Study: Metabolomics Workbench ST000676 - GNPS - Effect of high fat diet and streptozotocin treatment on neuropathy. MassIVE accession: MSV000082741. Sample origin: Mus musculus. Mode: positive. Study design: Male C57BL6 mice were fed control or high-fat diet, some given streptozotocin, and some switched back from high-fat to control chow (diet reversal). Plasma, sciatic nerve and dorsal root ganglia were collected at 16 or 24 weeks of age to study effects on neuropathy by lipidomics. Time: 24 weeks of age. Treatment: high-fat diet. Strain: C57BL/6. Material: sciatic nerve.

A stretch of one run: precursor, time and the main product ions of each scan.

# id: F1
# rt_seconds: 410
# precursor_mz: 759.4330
Ion m/z,I
184.0718,100
185.0752,15
741.6057,10

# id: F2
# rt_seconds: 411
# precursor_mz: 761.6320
Ion m/z,I
86.0970,5
124.9992,11
184.0719,100
184.8564,7
184.9608,6
185.0741,42
496.3389,5
497.3438,6
759.1619,26

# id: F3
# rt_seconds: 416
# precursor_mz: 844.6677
Ion m/z,I
184.0719,17
659.5938,10
703.5682,18
761.5892,12
786.6008,100
844.6628,69

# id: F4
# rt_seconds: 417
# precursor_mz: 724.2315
Ion m/z,I
69.0710,4
121.1012,4
131.0872,4
269.2198,15
279.2605,4
339.2815,18
361.2707,79
364.2655,25
386.2371,7
484.2705,16
577.5237,100
582.5532,6
583.4966,15
583.5289,12

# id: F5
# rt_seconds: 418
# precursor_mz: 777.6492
Ion m/z,I
184.0719,31
361.2722,15
362.2753,18
387.2888,84
388.2940,100
389.2650,4
389.3062,13
390.2768,54
391.2785,36
416.2916,16
417.2966,14
511.3010,6
592.5689,6
635.5413,8
636.5419,85
759.5490,8

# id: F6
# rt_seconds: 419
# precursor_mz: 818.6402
Ion m/z,I
184.0728,13
633.5818,83
677.5505,84
760.5853,100

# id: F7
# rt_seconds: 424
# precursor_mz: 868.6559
Ion m/z,I
184.0728,9
683.5965,38
810.6013,100

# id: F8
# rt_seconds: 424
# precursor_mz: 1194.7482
Ion m/z,I
289.1504,5
937.1149,4
1050.1974,4
1087.3394,7
1120.3528,35
1120.6963,11
1123.7238,5
1173.2600,6
1177.7168,6
1183.3846,100
1183.7189,36
1184.0552,8
1189.0605,11
1189.3926,5
1194.7394,7

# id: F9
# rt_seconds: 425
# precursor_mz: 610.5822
Ion m/z,I
264.2692,6
282.2753,5
283.2537,3
311.2542,6
312.2560,6
313.2628,4
328.3149,3
338.2762,9
339.2836,6
574.5611,9
575.4954,30
592.5657,63
593.4858,3
593.5114,6
610.5781,100

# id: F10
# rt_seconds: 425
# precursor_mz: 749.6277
Ion m/z,I
184.0732,25
185.0757,4
313.2737,57
314.2773,47
342.3085,4
551.5026,23
552.5068,100
569.5130,7
570.5184,28
732.5653,6

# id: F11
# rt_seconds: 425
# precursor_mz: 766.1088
Ion m/z,I
164.0082,32
184.0722,36
294.2880,25
378.2715,42
379.2758,71
387.2831,100
388.2935,99
390.2964,33
552.5178,27
586.5846,35
603.5217,43
603.5438,30
624.5367,55
625.5169,88
625.5419,63
723.4868,88
744.5552,45
745.5607,32

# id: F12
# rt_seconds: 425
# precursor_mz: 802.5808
Ion m/z,I
388.2617,3
390.2751,14
413.3043,27
415.3204,6
536.3089,2
603.5341,1
661.5494,14
744.5691,1
784.5641,1
802.5751,100

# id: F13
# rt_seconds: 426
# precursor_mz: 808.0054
Ion m/z,I
262.2522,16
263.2559,10
609.5784,13
626.5881,6
627.5894,42
645.5988,6
789.6428,100

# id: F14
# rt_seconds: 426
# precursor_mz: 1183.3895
Ion m/z,I
289.1506,5
614.3318,3
803.4133,2
887.5693,4
937.1096,6
993.6512,6
1050.1932,7
1087.3392,8
1087.6747,3
1120.3569,37
1120.6974,12
1123.7329,6
1139.3650,5
1139.6981,2
1173.2599,8
1177.7120,9
1178.0470,3
1183.3840,100

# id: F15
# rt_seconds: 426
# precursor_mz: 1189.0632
Ion m/z,I
289.1499,6
937.1099,8
993.6394,4
1050.1941,8
1087.3395,8
1087.6713,5
1120.3602,34
1120.6965,14
1123.7314,8
1139.3695,5
1173.2585,10
1177.7140,10
1183.3862,100
1183.7219,41
1184.0515,7
1189.0609,13

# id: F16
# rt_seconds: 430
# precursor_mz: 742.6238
Ion m/z,I
184.0723,5
250.2497,6
264.2700,17
341.3029,6
544.5400,7
562.5585,37
580.5768,5
601.5209,50
627.5336,46
683.4907,16
683.5241,4
724.5503,6
724.6058,100
725.5103,8

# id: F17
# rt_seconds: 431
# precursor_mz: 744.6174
Ion m/z,I
184.0727,51
603.5347,100

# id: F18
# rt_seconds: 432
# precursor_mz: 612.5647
Ion m/z,I
253.2763,5
264.2669,13
265.2712,16
313.2740,14
339.2904,22
564.5670,6
576.5611,32
577.5151,69
577.5544,5
594.5726,100
595.5350,10
612.5615,89

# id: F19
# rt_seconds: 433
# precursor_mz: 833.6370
Ion m/z,I
184.0725,11
774.6014,9
775.6061,100

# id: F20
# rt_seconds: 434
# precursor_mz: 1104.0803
Ion m/z,I
264.2715,13
516.5310,4
534.5311,100
552.5159,15
552.5387,41
703.5489,5
1104.0756,30

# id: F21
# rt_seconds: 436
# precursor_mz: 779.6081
Ion m/z,I
386.2743,6
387.2802,6
389.3050,67
390.3040,100
391.2809,32
512.3135,5
513.3156,7
637.5552,4
638.5582,53
761.5640,7

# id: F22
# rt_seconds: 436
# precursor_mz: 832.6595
Ion m/z,I
184.0728,13
264.2693,9
634.5891,6
647.5939,9
652.6008,24
774.5983,98
814.6487,63
832.6536,100

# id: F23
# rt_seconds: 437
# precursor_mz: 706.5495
Ion m/z,I
184.0718,12
315.2813,1
339.2885,1
340.2931,2
341.2941,3
342.2970,2
365.2700,2
366.2685,1
563.5343,4
564.5411,5
565.5455,24
706.5477,100

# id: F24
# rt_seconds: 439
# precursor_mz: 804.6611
Ion m/z,I
184.0728,11
388.2601,15
415.3223,4
417.3362,36
663.5733,15
746.6042,100

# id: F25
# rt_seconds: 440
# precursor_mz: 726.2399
Ion m/z,I
337.2639,29
337.2859,5
339.2893,100
388.2417,22
388.2663,14
388.2786,7
390.2628,17
390.2875,21
585.5363,38
683.4883,14

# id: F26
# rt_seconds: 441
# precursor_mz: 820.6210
Ion m/z,I
184.0724,15
679.5630,2
762.6014,40
802.6676,2
820.6257,100

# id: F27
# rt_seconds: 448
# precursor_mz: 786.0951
Ion m/z,I
184.0729,100
588.5721,6
606.5834,8
767.6471,7
768.6373,23

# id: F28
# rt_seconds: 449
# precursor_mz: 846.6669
Ion m/z,I
184.0726,10
661.6127,24
788.6174,100
846.6559,34

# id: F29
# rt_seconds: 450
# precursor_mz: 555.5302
Ion m/z,I
239.2377,6
313.2738,72
537.5258,100
538.5168,5
555.5230,12

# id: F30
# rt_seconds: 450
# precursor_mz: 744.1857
Ion m/z,I
135.1184,4
184.0734,48
340.2902,10
602.5215,5
602.5527,11
603.5035,6
603.5353,100
603.5663,9
605.5671,9
